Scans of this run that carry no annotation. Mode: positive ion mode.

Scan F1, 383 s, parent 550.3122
vs >70% at m/z 337.2719.
s 30-70% at m/z 338.2751.
m 10-30% at m/z 198.9735.
w <10% at m/z 175.1504	228.9764	254.1617	260.9989	263.2310	265.0413	280.9501	281.2577	283.9661	317.0337	355.1803	364.8856	379.2996	427.1330	431.2276	434.2584	441.7555	451.7318	467.1956	473.1952	473.2641	474.2047	502.7044	534.2844.

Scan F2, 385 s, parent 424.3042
vs >70% at m/z 424.3056.
w <10% at m/z 181.0355	199.1519	212.0681	227.1397	236.9420	240.1098	243.0391	244.0728	260.8990	261.9965	268.1893	285.9308	306.9666	309.2186	311.9407	313.2058	314.2102	315.1011	331.2206	332.2131	335.2010	336.9154	339.9352	346.2765	349.2695	352.1830	355.1808	369.2899	383.0403	390.0582.

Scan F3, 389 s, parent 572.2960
vs >70% at m/z 457.2312.
s 30-70% at m/z 337.2698.
m 10-30% at m/z 439.2220	458.2342.
w <10% at m/z 195.0080	205.1628	218.0114	219.0230	237.0292	260.0269	262.0566	264.2385	294.9582	296.9463	325.1795	328.9176	338.2753	358.9050	378.1437	398.2128	409.1770	443.1917	459.2295	475.2035	478.2691	495.3253	509.3381	517.2469	572.2971.

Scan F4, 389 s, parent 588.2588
vs >70% at m/z 473.1983.
s 30-70% at m/z 455.1823	474.1980.
m 10-30% at m/z 188.9539	201.1606	215.0850	288.0161	312.1855	323.1541	366.0583	367.1802	393.2011	403.7554	453.2073	455.2444	465.2249	467.2112	489.1380	490.1600	493.2784	499.2120	500.3332	504.3523	548.2573	588.2620.
w <10% at m/z 208.0617	327.0070	366.2916	366.6530	394.3232	432.1507	449.8573	452.2590	530.0219	532.2358	569.3544.

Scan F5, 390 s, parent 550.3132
vs >70% at m/z 337.2719.
m 10-30% at m/z 338.2706	378.3030.
w <10% at m/z 175.1638	189.1177	203.1476	214.0490	241.0385	332.9261	380.3050	489.1544	491.1392	508.1599	547.3812.

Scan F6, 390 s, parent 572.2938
vs >70% at m/z 457.2301.
s 30-70% at m/z 236.0279	337.2735.
m 10-30% at m/z 249.1785	252.1041	273.0907	292.0528	324.6655	326.9422	338.1079	338.2805	411.0349	439.2161	442.4151	449.2077	458.2389	478.2640	501.9094	514.9847	530.1877	535.2787	566.7344.
w <10% at m/z 191.1820	310.0525	321.2106	326.1754	344.0468	347.4083	382.8249	446.8148	477.1860	490.9600	493.1860	517.2700	531.2078	538.3086.

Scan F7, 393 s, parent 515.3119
vs >70% at m/z 459.2477.
m 10-30% at m/z 313.2735	460.2474	478.3326	485.7744.
w <10% at m/z 359.1764	415.2247.

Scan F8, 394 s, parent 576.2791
vs >70% at m/z 459.2500.
s 30-70% at m/z 460.2430.
m 10-30% at m/z 188.1455	192.1888	239.2412	278.1762	301.8865	308.9436	313.1926	313.2836	328.0558	334.9651	335.1782	377.2499	396.3080	441.8513	464.8987	470.1972	475.1175	507.3895	518.2688.
w <10% at m/z 262.0761	334.9201	359.3080	359.9120	467.2196	475.2149	493.0026	518.3143.

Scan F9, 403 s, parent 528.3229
vs >70% at m/z 313.2751.
m 10-30% at m/z 314.2848	431.1963	445.2027.
w <10% at m/z 217.1205	269.1343	286.9288	292.9140	315.0888	315.2846	320.8189	351.1787	355.3023	395.4868	411.3046	421.0894	440.0821	449.1847	462.8378	471.2932	472.1723	475.2194	526.2422.

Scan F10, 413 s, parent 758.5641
vs >70% at m/z 184.0737	575.5023.
m 10-30% at m/z 172.8569	185.0814	192.9897	576.5100.
w <10% at m/z 184.1301	217.1032	291.2146	313.2664	340.2210	352.0676	366.1295	393.1942	395.1808	404.9760	461.2954	465.7804	502.3280	512.1935	573.4825	593.9928	596.9171	599.5071	616.9429	630.9839	632.9980	643.1047	645.1199	646.9717	657.2969	664.9390	700.0333	701.3282	731.5901	734.4865.

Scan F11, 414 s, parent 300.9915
vs >70% at m/z 300.9938.
m 10-30% at m/z 165.9819.
w <10% at m/z 179.0857	184.2110	187.1228	189.1101	192.0699	197.1032	197.9511	198.9932	199.1118	211.1489	212.1191	225.0463	225.1658	237.0629	251.1376	251.1780	258.8683	267.0104	268.0112	269.0262	271.0866	278.9481	281.0719	281.1911	285.1381	298.3420.

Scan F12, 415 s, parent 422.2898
vs >70% at m/z 422.2905.
m 10-30% at m/z 288.0602	288.9926	321.2097	351.1762	366.0331	366.9544	369.1950.
w <10% at m/z 260.0802	301.2094	317.2436	356.1888	365.2199	370.1973	380.8650.

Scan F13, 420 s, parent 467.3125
vs >70% at m/z 467.3109.
m 10-30% at m/z 202.0092	231.0243	239.0625	255.2125	267.0908	287.1632	301.2128	315.1956	334.9580	385.0760	393.3492	420.9996	433.1076	449.3062.
w <10% at m/z 191.1843	260.8669	377.1908	433.2897	450.2205.

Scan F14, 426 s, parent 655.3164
vs >70% at m/z 543.1949	599.2455.
s 30-70% at m/z 181.0246	313.1183	369.1777	487.1211	655.3074.
m 10-30% at m/z 251.1327	283.1049	283.1252	295.1598	313.2706	333.1435	339.1790	366.1473	370.1821	393.0746	404.7269	431.2737	433.2305	449.1395	453.0896	471.3749	472.9953	483.2054	488.1173	488.6575	494.1222	518.8817	544.1917	567.3162	588.3250	600.2628	601.3519	617.2009	629.3008.

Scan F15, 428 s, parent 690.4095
vs >70% at m/z 673.3799.
s 30-70% at m/z 217.1046	241.1118	255.1563	334.6512	337.1128	401.2164	576.4966.
m 10-30% at m/z 211.1310	277.0992	281.0981	287.0640	299.0586	321.1635	325.2120	370.8347	384.9232	389.2625	406.2465	419.1691	422.9857	437.1297	445.2428	483.0831	495.2917	496.7229	530.5229	535.0372	629.3705	630.3704	634.2404	644.3123	652.2842	653.4182	673.4714	688.3516.

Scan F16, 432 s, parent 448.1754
vs >70% at m/z 448.1750.
s 30-70% at m/z 191.1080	270.1885	404.1909.
m 10-30% at m/z 173.0959	174.0968	175.1141	209.1319	211.1513	213.1339	243.1848	247.2453	249.1834	254.8114	266.9036	269.2569	274.0545	281.2427	287.2038	287.2349	288.2015	294.2222	307.0762	333.1555	344.2800	345.2814	367.3024	369.2992	374.1739	394.2056	396.1497	406.1982	410.3477	428.3629	445.3606	446.3698.

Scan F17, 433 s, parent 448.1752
vs >70% at m/z 404.1811	448.1776.
m 10-30% at m/z 174.1305	187.0992	187.1512	189.1593	201.1294	205.1341	227.1130	245.1819	246.1116	254.2083	292.2101	297.2196	342.0448	357.1706	358.1685	375.1792	377.1415	393.1859	405.1874	411.2277	433.2206.
w <10% at m/z 204.0998	209.1328	225.1724	231.1334	263.0817	307.2415	323.1782	342.0785	365.1642	366.2483	385.1729	394.1539	415.1382.

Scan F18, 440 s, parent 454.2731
vs >70% at m/z 239.1445.
m 10-30% at m/z 193.2333	232.0241	232.1700	240.1420	314.2747	321.2568	343.0634	343.2072	357.9395	359.2414	408.0299	423.3355.
w <10% at m/z 239.7947	263.0988	265.1622	281.1481	349.2245	369.2542	405.2772.

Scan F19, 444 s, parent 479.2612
vs >70% at m/z 189.0524	350.1504.
s 30-70% at m/z 190.0554	205.0316	206.0328	318.1641	367.1352.
m 10-30% at m/z 263.1266	264.1577	283.0236	299.6964	301.1638	302.9468	317.1588	333.8007	351.1568	357.2375	366.1248	368.1416	371.2223	372.2126	390.1965	443.2485	447.2538.
w <10% at m/z 303.3722	310.1278	318.1166	319.1576	334.9030	337.1391	341.2130	353.2147	367.3448	367.4554	384.2269	385.2346.

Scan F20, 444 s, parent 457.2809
vs >70% at m/z 277.1608	295.1715.
m 10-30% at m/z 179.0581	216.1609	278.1681	296.1786.
w <10% at m/z 172.0832	177.1237	181.0686	183.0527	187.1089	203.1447	226.8163	226.9542	251.1175	289.2107	292.1549	297.1619	309.1660	325.7598	329.0773	369.1352	375.2135	392.3136	433.2811	438.2948.

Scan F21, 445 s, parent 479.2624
vs >70% at m/z 350.1529	479.2606.
s 30-70% at m/z 189.0509	317.1526	367.1382.
m 10-30% at m/z 183.0828	190.0571	205.0282	256.0200	261.0955	263.1291	318.1645	319.1674	351.1519	371.2246.
w <10% at m/z 184.0859	189.1180	206.0304	208.0314	214.1188	238.0197	242.2875	251.0402	254.0159	279.1734	301.1607	307.1947	326.2152	345.2378	353.2845	357.1873	366.1332	368.1422	417.0954	417.3002	450.3134.

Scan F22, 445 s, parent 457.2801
vs >70% at m/z 277.1631	295.1725.
s 30-70% at m/z 179.0528.
m 10-30% at m/z 278.1646	296.1763.
w <10% at m/z 165.0360	183.0524	205.1201	382.9518	438.3086.

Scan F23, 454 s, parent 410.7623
vs >70% at m/z 337.2022.
s 30-70% at m/z 319.1891.
m 10-30% at m/z 178.0707	185.0975	224.1282	253.1566	295.2386	313.1388	321.2098	333.0546	338.2092	339.2156	345.0370	355.2235	358.2297	372.9387.
w <10% at m/z 230.1966	257.1241	267.1736	287.9111	311.1369	312.2388	316.0258	341.2070	375.2575	383.3073	384.1832	390.1294	392.3040	408.3373	408.3657.

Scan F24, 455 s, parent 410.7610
vs >70% at m/z 337.2087.
m 10-30% at m/z 181.0255	191.1052	215.1109	215.1944	251.1818	259.0495	263.0809	283.2726	286.2202	303.2137	317.1719	319.1944	330.1995	349.2070	375.3062.
w <10% at m/z 166.0614	174.1009	202.1060	246.7740	271.1116	299.8340	300.9281	319.2756	338.1828	338.2139	339.2112	340.0094	340.2119	348.2716	358.2331	371.9379	393.3129	406.2682.

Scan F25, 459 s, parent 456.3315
vs >70% at m/z 428.3378.
s 30-70% at m/z 179.1065	200.0930	396.3193.
m 10-30% at m/z 201.0952	205.1190	207.1003	213.1647	245.2114	248.1686	258.0402	297.2769	313.1682	313.2148	319.2812	338.2155	341.1811	347.2284	354.3054	371.3017	380.3141	391.1453	401.3103	420.3169	429.3314	438.3071	441.2927	456.3316.
w <10% at m/z 188.0878	201.1200	227.1501	265.1668	333.2920	352.2408	389.2061	399.1509.

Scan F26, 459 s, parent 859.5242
vs >70% at m/z 502.3223	599.5017.
s 30-70% at m/z 503.3292	600.5172	745.4787	746.4824	804.5377	857.4844.
m 10-30% at m/z 185.0771	207.1686	256.9652	263.2300	283.0220	343.2349	461.6572	576.2491	578.2546	583.3142	585.7459	598.4803	604.5482	605.2308	621.4958	622.5054	684.3941	709.1609	713.0981	740.2620	742.4028	743.4358	744.4691	762.4749	802.5256	805.5604	826.4449	829.0015.

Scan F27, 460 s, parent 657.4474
vs >70% at m/z 325.2133.
m 10-30% at m/z 218.0517	290.2047	326.2165	327.2244	355.2297	357.1481	377.2204	479.2865.
w <10% at m/z 177.0489	180.8984	278.1405	291.1596	297.2776	320.1003	323.1946	329.0921	335.1714	353.2568	356.2351	377.1750	389.2504	406.1963	407.2274	445.2813	527.3062	592.8760	593.2495	614.0646	614.1610	655.3693.

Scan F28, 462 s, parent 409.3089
vs >70% at m/z 337.2040.
m 10-30% at m/z 319.1913	338.2053.
w <10% at m/z 199.1459	213.1227	224.1053	225.1628	236.1709	239.1330	243.1284	247.1424	250.1095	269.2156	278.1611	289.0699	311.1570	313.2789	321.1914	321.2240	326.2148	335.1879	337.1426	341.2003	347.1866	356.2231	357.1825	359.1885	375.2950	387.1245	391.2906.

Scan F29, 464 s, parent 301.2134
vs >70% at m/z 257.2272.
s 30-70% at m/z 201.1627.
m 10-30% at m/z 187.1616	211.1408	215.1829	217.1953	233.1586	237.1550	259.2034.
w <10% at m/z 189.1671	213.1686	219.1361	240.1327.

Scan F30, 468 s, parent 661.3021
vs >70% at m/z 661.2986.
m 10-30% at m/z 337.2061	343.2173	485.2716	485.3296	623.0428	645.6616.
w <10% at m/z 216.0846	244.1676	246.9613	263.1613	311.1892	311.2893	327.2185	357.2253	359.2591	369.1795	372.2666	373.1813	374.2874	377.1400	399.7539	410.3017	422.0870	460.2589	503.3307	520.4774	597.3642	603.3616	606.2411	627.2625	629.1884	641.0159	641.3258	642.3571	645.4720.

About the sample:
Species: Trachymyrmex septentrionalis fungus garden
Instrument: maXis
Study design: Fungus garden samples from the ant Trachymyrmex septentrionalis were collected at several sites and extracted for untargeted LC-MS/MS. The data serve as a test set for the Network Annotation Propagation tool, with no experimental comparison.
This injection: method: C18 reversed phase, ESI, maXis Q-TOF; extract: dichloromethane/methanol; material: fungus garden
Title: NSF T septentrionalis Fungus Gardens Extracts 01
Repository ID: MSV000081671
